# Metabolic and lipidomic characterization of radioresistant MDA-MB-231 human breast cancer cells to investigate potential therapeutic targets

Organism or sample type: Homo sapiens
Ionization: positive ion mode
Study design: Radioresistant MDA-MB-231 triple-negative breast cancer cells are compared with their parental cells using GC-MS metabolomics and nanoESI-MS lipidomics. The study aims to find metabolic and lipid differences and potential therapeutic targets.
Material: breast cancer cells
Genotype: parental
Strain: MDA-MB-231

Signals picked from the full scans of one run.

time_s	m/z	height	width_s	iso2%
34	1071.2	1.8e4	2	-
34	769.4	1.8e4	5	-
34	894.7	1.8e4	5	-
34	1169.0	1.7e4	4	-
34	704.5	2.5e4	6	-
34	1027.6	2.4e4	1	-
34	797.6	2.4e4	12	-
34	832.6	2.3e4	14	-
34	895.1	2.3e4	4	-
34	805.3	2.2e4	5	-
34	596.0	2.0e4	17	-
34	704.0	1.9e4	5	-
34	747.4	1.9e4	6	-
34	592.0	1.7e4	4	-
34	579.3	1.7e4	1	-
34	832.9	2.3e4	12	-
34	718.3	2.2e4	5	-
34	1042.6	1.9e4	6	-
34	843.0	1.9e4	4	-
34	590.8	1.7e4	13	-
34	946.1	1.7e4	3	-
34	777.3	1.6e4	7	-
34	806.7	1.6e4	2	-
35	577.1	2.5e4	6	-
35	810.5	2.4e4	7	-
35	1014.6	2.4e4	4	-
35	1042.1	2.1e4	3	-
35	624.3	2.0e4	4	-
35	774.4	2.0e4	5	-
35	719.4	1.9e4	5	-
35	676.1	1.7e4	7	-
35	775.7	1.7e4	1	-
35	735.9	1.6e4	1	-
35	790.6	2.4e4	3	-
35	685.1	2.0e4	5	-
35	986.5	2.0e4	6	-
35	975.9	1.7e4	1	-
35	733.5	3.4e4	6	-
35	532.1	3.2e4	3	-
35	1056.6	2.2e4	2	-
35	609.8	1.9e4	1	-
35	821.5	1.9e4	3	-
35	670.5	2.6e4	2	-
35	774.6	2.4e4	9	-
35	671.7	1.9e4	8	-
35	707.4	1.8e4	1	-
35	769.4	1.7e4	8	-
35	1040.5	1.6e4	5	-
35	794.6	2.4e4	4	-
35	772.6	2.2e4	14	-
35	756.6	2.0e4	8	-
35	752.0	1.9e4	2	-
35	811.6	1.8e4	11	-
35	1071.9	1.8e4	8	-
35	1009.7	3.2e4	8	-
35	585.1	2.6e4	10	-
35	800.0	2.6e4	1	-
35	508.6	2.5e4	4	-
35	896.2	2.4e4	2	-
35	896.9	2.4e4	7	-
35	704.7	2.2e4	3	-
35	688.0	2.0e4	5	-
35	822.3	1.9e4	7	-
35	986.2	1.8e4	3	-
35	1052.8	1.7e4	1	-
35	591.5	1.7e4	4	-
35	762.6	3.2e4	1	-
35	734.5	3.0e4	1	-
35	782.7	2.9e4	1	-
35	744.6	2.7e4	2	-
35	1014.3	2.7e4	2	-
35	1041.1	2.1e4	2	-
35	824.8	2.0e4	7	-
35	748.5	2.0e4	9	-
35	533.3	1.9e4	2	-
35	825.5	1.8e4	6	-
35	825.3	1.8e4	10	-
35	1071.9	1.8e4	9	-
35	625.3	1.6e4	1	-
35	805.0	3.4e4	4	-
35	718.5	2.8e4	12	-
35	592.9	2.6e4	5	-
35	684.8	2.4e4	2	-
35	576.2	1.8e4	2	-
36	792.6	1.9e4	4	-
36	615.0	1.9e4	7	-
36	1033.7	1.8e4	1	-
36	777.5	1.7e4	5	-
36	607.4	1.7e4	3	-
36	842.9	1.7e4	5	-
36	610.5	3.1e4	4	-
36	1168.4	2.5e4	3	-
36	579.3	2.1e4	1	-
36	1167.9	1.8e4	4	-
36	984.7	1.8e4	1	-
36	641.0	1.7e4	6	-
36	1036.5	2.5e4	9	-
36	609.7	2.1e4	3	-
36	721.6	2.0e4	1	-
36	1041.6	1.8e4	7	-
36	944.6	1.8e4	20	-
36	721.5	2.7e4	9	-
36	750.3	2.5e4	3	-
36	775.2	1.9e4	2	-
36	1056.2	1.7e4	3	-
36	730.5	1.9e4	5	-
36	944.1	1.8e4	8	-
36	718.8	1.7e4	2	-
36	800.0	2.7e4	1	-
36	815.5	2.0e4	8	-
36	782.6	2.8e4	1	-
36	768.6	2.7e4	6	-
36	1169.3	2.6e4	1	-
36	834.6	2.0e4	10	-
36	758.1	3.5e4	7	-
36	773.5	1.8e4	11	-
37	576.2	2.4e4	5	-
37	985.3	2.4e4	9	-
37	595.3	2.1e4	2	-
37	1070.7	1.7e4	1	-
37	600.7	1.6e4	7	-
37	815.2	2.6e4	15	-
37	798.6	2.1e4	12	-
37	763.0	1.9e4	1	-
37	782.1	1.8e4	5	-
37	1034.6	1.7e4	4	-
37	754.6	1.7e4	6	-
37	731.7	1.8e4	2	-
37	676.2	1.7e4	2	-
37	798.5	2.3e4	25	-
37	504.7	2.0e4	8	-
37	734.3	3.0e4	2	-
37	704.5	2.7e4	3	-
37	1035.7	2.5e4	13	-
37	703.0	2.0e4	5	-
37	834.3	1.9e4	9	-
37	1169.5	1.9e4	1	-
37	591.1	1.7e4	7	-
37	895.7	3.3e4	10	-
37	806.4	2.9e4	1	-
37	762.6	2.7e4	4	-
37	576.9	2.6e4	7	-
37	895.1	2.1e4	4	-
37	1054.9	1.8e4	3	-
37	532.1	3.0e4	7	-
37	564.2	2.7e4	11	-
37	823.1	2.6e4	4	-
37	684.4	2.2e4	2	-
37	799.3	2.2e4	13	-
37	798.0	1.9e4	2	-
37	830.5	1.8e4	4	-
37	744.5	1.7e4	4	-
37	671.2	1.6e4	16	-
37	748.0	1.7e4	8	-
37	757.9	2.7e4	1	-
37	814.6	2.4e4	4	-
37	1036.0	2.4e4	6	-
37	1055.9	1.7e4	2	-
37	824.5	1.7e4	4	-
37	583.0	1.7e4	1	-
37	607.8	1.6e4	6	-
37	907.2	1.6e4	1	-
38	985.3	2.2e4	7	-
38	687.5	2.0e4	5	-
38	537.1	1.8e4	3	-
38	724.5	1.8e4	1	-
38	1071.2	1.7e4	4	-
38	1033.8	1.6e4	15	-
38	1040.8	1.6e4	1	-
38	797.7	2.1e4	7	-
38	783.9	2.0e4	2	-
38	896.6	2.0e4	2	-
38	735.7	1.8e4	2	-
38	793.2	1.7e4	4	-
38	598.6	1.7e4	13	-
38	804.5	3.5e4	3	-
38	508.7	2.6e4	3	-
38	768.7	2.2e4	3	-
38	821.4	2.0e4	2	-
38	480.6	1.8e4	5	-
38	806.6	2.6e4	1	-
38	1042.3	2.1e4	1	-
38	836.2	2.0e4	3	-
38	813.8	1.9e4	2	-
38	626.1	1.8e4	3	-
38	1038.6	1.7e4	1	-
38	706.6	2.6e4	6	-
38	1036.7	2.4e4	11	-
38	718.7	2.4e4	2	-
38	1168.4	2.4e4	4	-
38	783.5	2.3e4	3	-
38	643.1	1.7e4	2	-
38	702.4	1.6e4	7	-
38	793.3	1.6e4	7	-
38	533.2	1.9e4	5	-
38	986.5	1.9e4	2	-
38	1041.1	1.8e4	4	-
38	1070.4	1.6e4	4	-
38	819.9	3.5e4	16	-
38	685.1	2.4e4	6	-
38	615.3	2.0e4	2	-
38	812.5	2.0e4	4	-
38	595.9	1.9e4	5	-
38	782.6	3.5e4	8	-
38	895.4	2.8e4	8	-
38	610.1	2.7e4	13	-
38	609.0	2.7e4	5	-
38	790.7	2.2e4	5	-
38	563.8	1.9e4	2	-
39	790.0	2.4e4	4	-
39	783.1	2.2e4	1	-
39	1039.3	2.1e4	3	-
39	790.7	2.1e4	10	-
39	585.4	1.8e4	3	-
39	768.5	2.4e4	7	-
39	792.4	2.1e4	10	-
39	1038.3	1.7e4	3	-
39	1032.3	1.6e4	3	-
39	578.4	3.3e4	5	-
39	833.9	2.4e4	6	-
39	836.5	1.9e4	4	-
39	562.6	1.9e4	1	-
39	721.4	2.3e4	6	-
39	719.6	2.1e4	6	-
39	822.7	2.1e4	4	-
39	1034.3	1.8e4	7	-
39	616.7	1.6e4	5	-
39	680.1	2.5e4	2	-
39	577.7	2.5e4	7	-
39	747.6	2.1e4	6	-
39	684.0	2.1e4	9	-
39	625.0	2.0e4	4	-
39	944.1	1.8e4	9	-
39	532.7	1.8e4	3	-
39	818.0	3.1e4	14	-
39	808.7	3.1e4	4	-
39	834.3	2.3e4	2	-
39	1035.3	2.1e4	7	-
39	814.6	1.9e4	6	-
39	609.4	1.8e4	1	-
39	677.1	1.6e4	4	-
39	820.6	2.8e4	8	-
39	832.2	2.8e4	3	-
39	1009.8	2.5e4	2	-
39	823.3	2.0e4	6	-
39	522.4	2.0e4	4	-
39	735.6	1.8e4	3	-
39	784.0	1.8e4	1	-
39	773.5	1.9e4	9	-
39	824.9	1.9e4	4	-
39	1054.7	1.7e4	2	-
39	752.4	1.6e4	4	-
39	1110.5	1.6e4	1	-
40	610.0	3.0e4	6	-
40	1035.3	2.4e4	8	-
40	944.0	2.1e4	5	-
40	671.2	1.7e4	2	-
40	679.7	1.7e4	2	-
40	610.3	2.8e4	9	-
40	768.2	2.1e4	3	-
40	828.2	2.0e4	1	-
40	1039.8	1.9e4	4	-
40	606.9	1.7e4	4	-
40	812.4	1.7e4	6	-
40	585.1	2.8e4	5	-
40	685.2	2.5e4	5	-
40	719.4	2.1e4	4	-
40	1070.3	1.8e4	12	-
40	703.5	2.2e4	13	-
40	897.2	2.0e4	6	-
40	707.5	1.9e4	6	-
40	944.4	1.8e4	2	-
40	833.5	1.7e4	8	-
40	805.5	2.2e4	1	-
40	1036.7	2.0e4	3	-
40	811.9	1.9e4	4	-
40	614.9	1.9e4	3	-
40	721.7	1.7e4	3	-
40	1168.3	2.2e4	4	-
40	809.6	2.1e4	5	-
40	585.5	1.9e4	1	-
40	986.2	1.9e4	14	-
40	638.9	1.6e4	2	-
40	810.4	2.5e4	1	-
40	742.6	2.1e4	3	-
40	671.1	2.0e4	4	-
40	1057.5	1.9e4	2	-
40	1040.5	1.8e4	4	-
40	797.9	1.7e4	1	-
40	595.2	2.9e4	1	-
40	830.5	2.0e4	1	-
40	776.5	2.0e4	5	-
40	599.1	1.9e4	5	-
40	522.5	1.8e4	12	-
40	1040.1	1.6e4	3	-
41	608.9	2.7e4	15	-
41	611.8	2.5e4	5	-
41	562.6	2.2e4	2	-
41	824.7	2.0e4	12	-
41	1043.8	1.8e4	3	-
41	828.6	1.7e4	1	-
41	808.7	2.5e4	1	-
41	641.1	2.1e4	3	-
41	1037.6	2.0e4	4	-
41	687.4	1.8e4	5	-
41	774.4	1.7e4	5	-
41	782.1	1.7e4	1	-
41	594.1	2.6e4	8	-
41	820.8	2.6e4	5	-
41	611.3	2.2e4	1	-
41	822.4	2.1e4	4	-
41	735.4	2.0e4	10	-
41	811.5	1.9e4	11	-
41	840.9	1.9e4	7	-
41	1043.6	1.7e4	12	-
41	721.1	1.6e4	2	-
41	1013.9	3.1e4	3	-
41	896.3	2.8e4	5	-
41	776.0	2.2e4	6	-
41	704.1	2.2e4	9	-
41	748.5	2.0e4	6	-
41	504.6	2.0e4	11	-
41	769.4	1.8e4	6	-
41	594.6	3.0e4	3	-
41	576.6	2.8e4	11	-
41	564.2	2.6e4	8	-
41	798.1	2.3e4	2	-
41	565.1	2.2e4	3	-
41	613.1	2.0e4	6	-
41	640.4	1.7e4	1	-
41	718.6	2.9e4	4	-
41	796.4	2.7e4	8	-
41	684.2	2.1e4	5	-
41	985.5	1.9e4	2	-
41	843.2	1.8e4	5	-
41	707.5	1.7e4	3	-
41	744.7	1.6e4	2	-
41	626.1	1.6e4	5	-
41	784.9	3.5e4	3	-
41	608.8	2.5e4	2	-
41	832.8	2.4e4	12	-
41	537.0	1.9e4	2	-
41	792.5	1.8e4	5	-
41	687.1	1.8e4	2	-
41	1071.7	1.8e4	3	-
41	617.0	1.7e4	5	-
41	1069.2	1.7e4	2	-
41	944.8	1.6e4	3	-
42	800.0	2.9e4	4	-
42	815.3	2.6e4	1	-
42	579.4	2.3e4	3	-
42	718.7	1.9e4	1	-
42	537.3	1.7e4	3	-
42	608.6	2.6e4	2	-
42	1036.2	2.4e4	5	-
42	1034.9	2.2e4	3	-
42	706.5	2.2e4	5	-
42	823.6	2.0e4	6	-
42	1037.9	1.8e4	4	-
42	672.5	1.6e4	2	-
42	578.6	3.5e4	9	-
42	798.4	2.8e4	3	-
42	834.9	2.0e4	8	-
42	706.8	1.9e4	2	-
42	719.1	1.8e4	4	-
42	1039.4	1.8e4	3	-
42	895.5	2.9e4	4	-
42	805.0	2.7e4	5	-
42	685.2	2.5e4	7	-
42	1169.3	2.2e4	9	-
42	806.4	2.2e4	8	-
42	811.7	1.8e4	5	-
42	825.2	1.7e4	4	-
42	759.3	3.4e4	10	-
42	816.6	3.3e4	3	-
42	626.4	2.2e4	7	-
42	1038.3	1.9e4	17	-
42	1045.4	1.8e4	2	-
42	592.6	2.2e4	5	-
42	641.8	1.8e4	5	-
42	1041.4	1.8e4	6	-
42	1028.0	1.7e4	1	-
42	986.4	1.7e4	3	-
42	1088.9	1.7e4	2	-
42	782.8	3.0e4	3	-
42	576.1	2.1e4	6	-
42	749.4	1.7e4	2	-
42	624.8	1.6e4	4	-
43	611.0	3.2e4	11	-
43	810.5	2.6e4	3	-
43	748.6	2.1e4	3	-
43	1042.0	2.0e4	4	-
43	730.5	1.9e4	9	-
43	791.4	1.9e4	11	-
43	613.0	1.7e4	4	-
43	718.4	2.4e4	3	-
43	575.5	1.7e4	7	-
43	537.1	1.7e4	6	-
43	744.4	2.0e4	7	-
43	894.2	1.7e4	2	-
